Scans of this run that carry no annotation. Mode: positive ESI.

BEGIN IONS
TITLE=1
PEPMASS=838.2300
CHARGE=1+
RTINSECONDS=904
355.057 999
357.073 820
356.072 652
505.119 449
431.064 429
429.114 329
503.076 250
577.043 194
803.116 186
579.207 183
504.083 175
280.963 159
801.303 158
578.354 151
283.014 134
299.101 131
343.074 117
341.005 105
282.165 100
430.194 99
447.147 95
446.039 92
372.181 88
802.235 87
691.523 86
799.798 83
653.491 83
267.170 82
285.033 81
791.598 77
373.070 68
223.106 66
465.268 59
800.670 57
301.178 52
307.306 52
END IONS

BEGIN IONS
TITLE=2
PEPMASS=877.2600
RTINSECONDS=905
859.649 999
858.858 291
817.275 284
841.750 146
633.621 140
800.735 136
860.592 133
577.606 124
792.758 122
775.543 109
747.439 83
615.827 78
814.064 74
517.467 72
689.811 72
815.935 71
587.554 70
752.676 67
834.640 64
818.148 64
839.117 60
307.259 59
621.526 56
357.085 55
745.422 54
397.172 53
749.447 52
385.274 50
763.316 50
642.743 48
631.375 48
790.376 48
729.587 45
741.112 43
774.573 43
692.493 42
END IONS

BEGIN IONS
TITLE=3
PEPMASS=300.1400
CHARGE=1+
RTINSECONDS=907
283.111 999
282.153 799
225.008 444
212.008 284
258.876 280
167.036 188
257.197 177
242.045 163
255.079 160
254.316 138
268.267 117
84.926 104
114.011 93
247.283 91
239.102 88
258.036 88
198.952 82
130.910 75
239.983 73
95.084 68
280.045 66
200.118 59
284.177 58
228.936 56
167.983 56
141.070 51
259.847 48
265.333 40
253.154 32
251.967 31
END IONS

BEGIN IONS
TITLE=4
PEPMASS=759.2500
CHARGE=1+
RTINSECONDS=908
740.642 999
741.591 889
661.573 660
700.943 608
699.058 594
742.794 461
504.192 393
723.579 368
699.726 348
585.670 305
717.827 278
670.553 253
716.510 227
282.979 203
280.992 202
282.063 201
421.858 195
589.601 193
433.217 192
715.169 190
630.430 181
299.253 179
430.051 178
255.087 174
557.609 171
419.359 168
710.523 168
568.452 167
221.117 163
623.198 160
206.924 143
732.246 142
671.664 141
575.331 133
379.116 130
477.191 129
END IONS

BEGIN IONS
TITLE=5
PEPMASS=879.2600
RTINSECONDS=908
861.593 999
818.778 309
634.988 192
821.470 165
862.690 136
843.343 129
853.289 117
530.289 109
831.998 99
255.270 95
805.555 94
523.445 90
624.491 87
400.286 83
442.339 81
487.441 80
749.827 80
679.370 80
573.605 77
739.197 75
616.633 72
485.315 65
507.158 65
562.690 64
309.083 58
703.352 58
791.491 57
819.931 54
840.549 54
505.177 53
719.551 53
746.154 52
657.796 52
689.216 51
777.183 49
441.446 48
END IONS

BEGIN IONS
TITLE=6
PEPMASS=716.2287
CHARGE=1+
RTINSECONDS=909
355.070 999
237.080 650
341.018 414
359.029 314
285.010 227
281.051 188
299.062 181
429.087 138
149.045 126
223.064 114
266.999 85
225.043 70
371.101 50
221.084 35
311.098 30
415.030 27
641.576 25
147.065 24
241.858 21
327.156 21
124.951 21
585.414 21
194.918 20
156.813 20
END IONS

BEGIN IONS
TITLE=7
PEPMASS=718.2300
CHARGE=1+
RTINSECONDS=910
431.159 999
429.060 624
669.242 509
683.076 498
447.213 300
430.126 280
373.164 276
357.189 180
668.576 167
446.170 166
355.178 155
445.112 149
371.076 102
700.748 97
341.121 91
356.085 77
372.356 68
343.091 68
653.210 64
503.427 51
629.727 50
283.062 49
699.633 48
643.554 48
269.206 37
225.068 36
657.764 32
361.170 31
281.056 31
659.621 30
595.311 30
667.440 28
666.654 27
282.304 27
670.373 26
658.567 25
END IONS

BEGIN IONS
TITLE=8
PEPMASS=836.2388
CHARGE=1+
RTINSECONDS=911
354.930 999
502.970 297
281.024 181
817.904 168
576.897 163
428.980 155
651.414 128
371.016 122
800.353 64
445.052 57
801.252 53
698.277 52
341.132 50
798.968 50
266.833 49
778.327 42
297.035 41
768.188 39
414.962 38
673.509 38
699.959 37
264.968 36
563.093 35
819.641 33
818.662 33
592.232 30
775.883 29
550.309 29
776.501 29
298.933 28
790.446 28
538.063 27
452.084 26
359.129 25
741.414 24
519.062 24
END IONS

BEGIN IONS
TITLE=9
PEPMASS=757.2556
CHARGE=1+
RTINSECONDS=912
697.142 999
739.587 946
740.409 542
699.444 523
672.112 459
745.913 357
585.594 324
738.569 322
669.546 312
461.452 301
721.443 268
419.087 257
694.605 245
550.088 235
641.222 225
627.312 207
491.171 201
439.366 201
254.999 197
463.187 193
531.399 179
698.420 175
594.879 174
253.008 171
681.411 171
625.294 169
614.121 167
620.949 163
704.479 163
483.214 162
543.249 162
659.472 160
729.481 158
661.837 157
631.423 155
429.204 153
END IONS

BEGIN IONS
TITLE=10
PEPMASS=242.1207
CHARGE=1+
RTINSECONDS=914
182.057 999
224.164 304
223.272 256
225.224 208
200.057 205
183.054 177
98.110 155
196.188 121
200.939 99
168.176 67
207.240 58
199.099 54
205.211 51
181.117 45
169.086 39
206.122 37
128.146 30
212.103 29
145.038 22
135.954 21
END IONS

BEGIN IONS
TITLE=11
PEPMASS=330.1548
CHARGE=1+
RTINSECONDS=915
207.070 999
186.020 422
268.171 188
313.183 164
272.186 138
269.211 136
258.121 104
145.075 103
312.377 74
187.062 61
271.026 47
302.796 46
206.079 42
301.841 41
181.100 41
270.039 39
197.098 38
183.032 27
321.033 26
161.047 25
285.794 25
231.289 24
139.110 24
254.086 24
245.761 23
147.053 22
83.056 22
289.083 21
307.169 21
211.175 21
199.058 21
156.005 20
215.170 20
END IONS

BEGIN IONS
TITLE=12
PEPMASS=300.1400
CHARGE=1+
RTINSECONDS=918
283.124 999
282.172 658
240.097 368
237.930 350
177.090 247
95.039 211
200.014 194
81.085 191
201.940 174
224.181 156
157.083 143
258.856 115
254.260 99
193.148 92
264.001 88
267.990 83
169.927 83
199.029 78
265.268 76
212.955 73
270.980 70
194.112 66
258.152 54
72.052 53
180.195 48
184.109 45
191.883 31
END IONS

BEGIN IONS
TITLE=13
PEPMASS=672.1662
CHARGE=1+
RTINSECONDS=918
355.070 999
281.051 747
223.064 660
299.062 509
285.010 252
225.043 224
341.019 177
359.029 158
415.038 123
266.999 99
460.953 98
149.045 96
326.966 96
344.978 89
207.034 71
297.083 54
221.084 49
147.066 26
474.993 26
429.091 26
END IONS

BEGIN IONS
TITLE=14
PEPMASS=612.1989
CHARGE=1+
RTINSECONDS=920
445.854 999
355.070 969
427.844 403
281.051 360
223.064 314
299.062 303
357.067 222
285.011 180
443.855 134
444.858 125
425.840 117
330.839 114
133.085 110
409.834 102
426.839 87
359.031 82
521.953 82
311.293 73
288.810 72
513.880 68
553.318 63
211.206 61
519.059 59
269.949 58
313.354 58
252.304 52
142.061 52
235.298 50
102.913 50
354.428 48
280.283 48
END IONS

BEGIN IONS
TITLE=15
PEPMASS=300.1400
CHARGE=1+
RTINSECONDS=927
282.324 999
283.137 675
264.182 372
242.098 252
259.030 199
114.073 142
125.097 131
226.219 124
265.243 87
231.199 77
260.055 75
272.237 68
248.229 66
255.934 55
137.066 43
196.185 36
END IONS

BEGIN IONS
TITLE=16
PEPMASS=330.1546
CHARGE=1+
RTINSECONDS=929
207.085 999
186.093 381
313.256 246
268.232 238
312.262 174
272.209 148
145.038 94
311.037 90
270.016 80
256.015 77
269.242 70
165.156 59
251.153 55
238.207 52
289.028 48
255.272 47
258.098 45
195.101 42
294.244 42
187.137 40
169.157 33
288.066 33
181.093 31
123.163 31
235.271 28
271.249 27
273.284 23
188.182 23
295.232 23
253.106 20
200.017 20
END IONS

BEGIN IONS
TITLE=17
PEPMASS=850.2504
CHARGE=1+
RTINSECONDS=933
355.070 999
341.018 343
285.010 266
299.062 265
281.051 249
359.029 241
223.064 188
266.999 151
429.088 121
225.044 89
149.045 80
415.034 71
221.083 59
371.099 52
711.840 39
280.940 38
362.794 37
293.912 34
428.863 34
461.890 34
351.283 32
124.860 32
END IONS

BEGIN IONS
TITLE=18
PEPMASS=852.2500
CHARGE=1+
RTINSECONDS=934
816.891 999
354.976 491
357.056 314
355.984 236
431.069 141
370.954 132
505.043 123
444.981 122
447.119 121
281.065 88
429.011 85
504.018 84
266.993 83
579.007 80
372.922 79
446.002 73
282.072 58
342.926 54
503.064 52
430.039 49
340.959 49
521.012 47
299.052 45
372.082 42
283.078 39
814.947 36
341.909 36
268.282 32
296.975 31
577.191 29
519.163 25
361.078 23
520.134 23
390.288 23
285.969 21
578.193 20
END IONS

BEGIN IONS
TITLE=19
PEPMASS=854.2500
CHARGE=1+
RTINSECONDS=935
819.108 999
357.039 450
355.942 251
357.945 246
354.981 223
431.042 180
817.875 155
373.027 133
359.081 127
447.075 121
283.003 101
343.000 101
432.153 100
504.105 91
448.076 87
505.134 85
507.087 85
449.129 75
580.254 72
433.028 71
372.082 70
816.657 67
505.988 65
375.163 61
579.188 60
284.979 60
282.098 58
340.972 57
581.089 53
225.004 47
445.408 45
268.974 43
521.150 42
374.009 39
341.939 36
429.041 35
END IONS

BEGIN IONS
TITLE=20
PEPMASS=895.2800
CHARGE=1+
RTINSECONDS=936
879.114 999
838.649 376
880.200 326
673.098 278
787.101 148
711.227 144
837.146 133
613.662 122
809.819 112
503.127 107
451.094 106
878.150 100
355.215 94
340.995 92
859.779 78
545.452 78
371.314 77
857.748 56
377.064 50
596.397 48
225.181 47
521.392 45
281.108 44
429.143 42
750.836 37
329.180 32
235.163 20
END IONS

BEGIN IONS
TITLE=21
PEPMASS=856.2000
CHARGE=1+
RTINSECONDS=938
821.170 999
820.209 394
358.007 344
357.092 329
359.110 309
506.132 169
269.045 156
299.095 128
449.202 122
507.100 115
819.078 113
270.063 107
508.130 81
359.984 73
445.049 71
342.146 67
579.680 67
375.093 66
432.140 65
433.131 65
END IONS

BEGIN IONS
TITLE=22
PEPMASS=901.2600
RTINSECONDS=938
884.942 999
883.333 227
715.528 214
357.152 151
765.017 132
340.921 130
679.164 130
716.702 129
281.965 95
603.415 82
465.279 80
528.965 76
841.194 73
446.073 67
601.532 63
755.503 63
798.555 63
343.070 55
814.695 55
503.059 54
527.923 47
616.455 46
299.079 44
449.115 44
787.466 43
303.204 41
415.036 38
631.597 38
680.074 38
358.059 37
677.087 35
706.859 35
768.626 32
819.962 31
785.717 31
597.509 31
END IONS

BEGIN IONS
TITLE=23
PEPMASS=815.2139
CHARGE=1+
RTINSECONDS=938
797.530 999
796.600 955
355.056 370
776.996 158
285.017 138
788.067 114
755.424 108
798.400 98
700.766 76
769.594 73
559.250 69
429.014 58
281.026 52
482.508 51
801.441 48
270.839 48
345.051 45
521.193 44
299.221 42
480.131 37
727.610 36
610.024 35
711.520 34
780.615 31
698.354 29
679.075 29
757.722 28
540.261 26
533.347 24
512.962 23
751.604 22
219.072 22
535.043 22
756.909 21
END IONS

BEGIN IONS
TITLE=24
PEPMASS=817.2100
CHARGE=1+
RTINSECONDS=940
782.181 999
799.696 390
341.386 138
717.691 103
534.349 101
798.659 91
781.401 90
800.621 72
267.061 71
732.669 69
642.565 68
504.203 67
357.084 62
234.145 58
366.284 57
587.562 51
502.585 47
589.601 45
644.028 35
281.135 28
392.751 23
END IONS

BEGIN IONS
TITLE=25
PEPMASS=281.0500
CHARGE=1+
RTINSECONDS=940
263.252 999
207.230 305
187.128 130
206.055 125
223.164 105
235.194 96
265.085 84
245.212 80
263.872 74
221.106 64
193.122 63
124.937 56
205.025 52
149.018 50
209.152 49
147.056 44
104.996 44
233.064 41
150.945 39
249.142 36
169.108 34
165.146 30
179.212 26
227.208 24
107.097 23
180.100 23
END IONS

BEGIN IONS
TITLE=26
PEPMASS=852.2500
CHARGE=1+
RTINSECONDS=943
817.023 999
355.129 493
357.014 289
356.157 280
503.140 185
429.107 175
504.193 125
815.396 113
341.038 112
371.135 106
281.144 101
373.167 100
446.204 79
447.064 77
505.285 77
283.177 76
445.179 72
577.303 67
430.421 63
372.214 47
579.115 43
342.094 40
817.637 40
431.244 37
576.627 37
521.203 34
462.102 28
223.153 23
578.017 22
269.133 21
299.089 21
END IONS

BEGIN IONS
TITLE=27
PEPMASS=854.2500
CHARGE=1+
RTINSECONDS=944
819.196 999
357.065 363
357.985 260
355.022 257
359.133 243
356.011 216
818.591 197
431.122 166
374.089 155
371.318 143
447.076 127
283.054 120
282.058 118
372.123 89
521.119 83
503.911 76
281.115 76
579.245 73
507.071 67
505.101 67
343.051 61
817.960 61
448.324 59
269.050 53
446.146 51
373.254 50
429.994 49
580.122 49
815.925 49
341.026 47
445.192 47
223.000 47
375.154 44
285.033 44
432.196 39
363.046 39
END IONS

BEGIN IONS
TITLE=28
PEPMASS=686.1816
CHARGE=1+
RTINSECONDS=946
355.070 999
223.064 520
281.051 393
299.062 316
285.010 179
429.089 163
225.043 142
341.018 137
359.029 110
266.999 87
371.101 55
297.082 53
207.032 40
149.045 30
END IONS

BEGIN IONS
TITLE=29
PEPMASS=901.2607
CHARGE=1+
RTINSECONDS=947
882.912 999
280.947 969
885.083 938
764.842 834
816.452 680
883.593 655
678.424 642
842.785 604
715.729 587
605.442 561
841.561 523
716.644 516
771.097 452
813.638 425
767.169 422
843.541 421
856.763 421
452.655 417
824.146 412
309.089 392
719.444 353
840.522 343
381.067 332
545.342 329
345.090 303
861.973 294
786.407 287
765.997 282
679.527 271
454.190 266
617.378 247
529.017 245
603.108 242
763.365 239
510.171 237
343.008 236
END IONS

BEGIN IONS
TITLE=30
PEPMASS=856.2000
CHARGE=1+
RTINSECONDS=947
821.086 999
358.252 346
359.152 301
357.207 289
355.140 185
448.367 136
433.175 125
449.220 110
373.139 103
507.420 103
447.056 95
356.063 87
837.862 85
819.922 85
283.075 79
284.121 79
670.361 77
687.356 71
252.959 65
508.103 64
267.964 64
233.285 55
815.270 55
818.978 52
634.476 51
544.598 49
344.968 46
583.339 43
621.432 43
506.063 42
432.210 39
289.060 39
344.086 38
343.299 38
361.190 34
300.003 34
END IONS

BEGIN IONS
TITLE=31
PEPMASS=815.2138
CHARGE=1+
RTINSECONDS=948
796.574 999
797.572 458
533.249 316
409.244 311
670.486 307
321.809 292
128.912 289
385.467 288
184.207 282
417.738 273
136.892 248
END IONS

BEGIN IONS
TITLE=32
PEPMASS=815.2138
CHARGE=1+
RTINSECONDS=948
796.548 999
797.549 926
727.784 193
586.373 155
755.885 154
179.085 148
757.546 123
661.528 117
477.029 101
755.057 96
648.650 95
713.721 85
597.115 85
583.483 85
708.720 84
430.133 82
798.801 72
471.391 69
753.836 62
676.948 60
771.281 59
560.541 56
361.296 54
636.331 54
730.008 52
684.578 52
431.682 49
715.761 48
321.201 47
357.145 46
383.199 45
376.120 45
325.058 44
589.469 44
302.851 42
769.640 41
END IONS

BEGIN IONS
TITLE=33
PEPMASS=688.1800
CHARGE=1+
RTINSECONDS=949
357.068 999
355.070 859
223.064 682
356.071 485
281.051 465
299.062 339
283.049 307
225.056 263
301.059 219
285.010 217
431.086 201
224.065 192
282.052 162
343.016 156
300.062 150
287.007 116
361.027 107
266.999 91
341.018 84
359.029 83
429.088 82
286.008 78
227.040 73
297.082 72
207.033 62
342.018 55
430.090 54
149.045 51
268.996 50
371.103 46
360.028 41
373.101 41
226.043 36
267.999 35
209.029 25
298.081 20
END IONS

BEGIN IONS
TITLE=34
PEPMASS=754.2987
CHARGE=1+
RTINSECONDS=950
355.031 999
593.025 787
371.018 113
577.172 69
591.567 41
576.288 31
281.090 21
267.045 21
END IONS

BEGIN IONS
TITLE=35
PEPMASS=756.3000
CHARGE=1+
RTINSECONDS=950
595.004 999
357.049 505
355.096 448
356.101 367
593.624 126
373.201 117
579.041 56
738.339 46
698.581 40
739.343 37
371.153 30
721.638 23
658.796 21
367.087 21
END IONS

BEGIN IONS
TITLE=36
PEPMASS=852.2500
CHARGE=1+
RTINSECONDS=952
816.891 999
355.068 698
356.059 423
356.970 384
505.001 380
446.955 318
371.193 236
445.091 220
281.976 220
372.047 208
815.700 201
817.547 173
373.076 170
280.975 141
268.878 138
342.018 131
266.910 114
521.085 112
429.117 101
814.768 100
503.878 94
430.234 92
431.043 83
299.140 77
595.529 70
348.185 63
360.957 62
388.932 60
594.038 58
414.953 56
801.007 56
503.090 54
577.681 53
342.967 51
519.073 50
520.111 45
END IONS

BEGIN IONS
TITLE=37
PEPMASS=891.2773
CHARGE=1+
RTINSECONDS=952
829.525 999
872.400 477
788.470 402
517.351 369
874.217 340
855.293 308
573.626 296
847.026 296
817.572 283
589.356 280
828.176 264
659.770 262
506.976 223
707.296 207
687.673 199
642.436 198
743.705 185
777.352 183
806.200 178
789.490 168
717.377 167
619.007 155
706.510 150
871.423 141
523.347 137
852.852 133
757.481 124
753.456 116
762.304 110
755.202 103
678.765 99
467.674 83
761.282 78
412.105 77
854.068 70
607.524 68
END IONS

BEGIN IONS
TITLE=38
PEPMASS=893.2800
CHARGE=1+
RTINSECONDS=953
791.005 999
268.932 956
874.605 745
651.103 603
858.290 544
846.281 435
816.295 427
717.696 395
830.117 371
802.709 318
815.429 297
708.580 233
770.426 227
633.946 215
533.115 215
372.008 207
849.550 204
555.120 202
525.146 180
847.447 169
563.180 162
313.327 161
636.006 159
833.538 155
850.702 155
800.789 136
344.676 116
680.288 115
402.162 98
780.772 97
670.764 89
273.218 84
222.177 78
427.377 72
END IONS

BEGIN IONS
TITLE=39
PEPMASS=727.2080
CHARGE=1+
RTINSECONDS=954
628.493 999
709.145 704
629.464 346
718.777 325
691.242 274
489.025 268
709.850 224
645.790 211
400.290 166
700.210 154
606.323 149
639.499 144
367.157 132
681.514 127
211.191 121
683.461 117
667.679 106
415.361 105
529.628 101
597.325 100
591.043 91
327.764 90
553.349 88
381.138 86
460.037 78
666.759 77
659.262 75
393.376 72
633.566 72
235.168 70
263.705 70
626.399 70
261.270 67
265.105 67
614.692 65
255.177 61
END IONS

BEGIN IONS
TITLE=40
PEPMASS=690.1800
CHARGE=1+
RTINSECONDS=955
357.068 999
223.064 564
358.068 439
283.048 431
359.066 403
225.059 389
356.070 366
355.070 310
301.059 294
281.051 276
224.065 238
282.052 192
299.060 189
431.088 168
300.062 157
287.008 148
433.086 134
343.014 121
285.009 113
227.041 113
361.027 93
302.059 88
285.045 82
303.057 81
284.051 80
226.057 79
345.012 62
286.010 61
268.995 61
289.003 58
363.021 55
266.997 50
149.044 45
430.093 44
432.082 43
342.015 43
END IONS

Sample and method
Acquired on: LTQ Velos ETD
Run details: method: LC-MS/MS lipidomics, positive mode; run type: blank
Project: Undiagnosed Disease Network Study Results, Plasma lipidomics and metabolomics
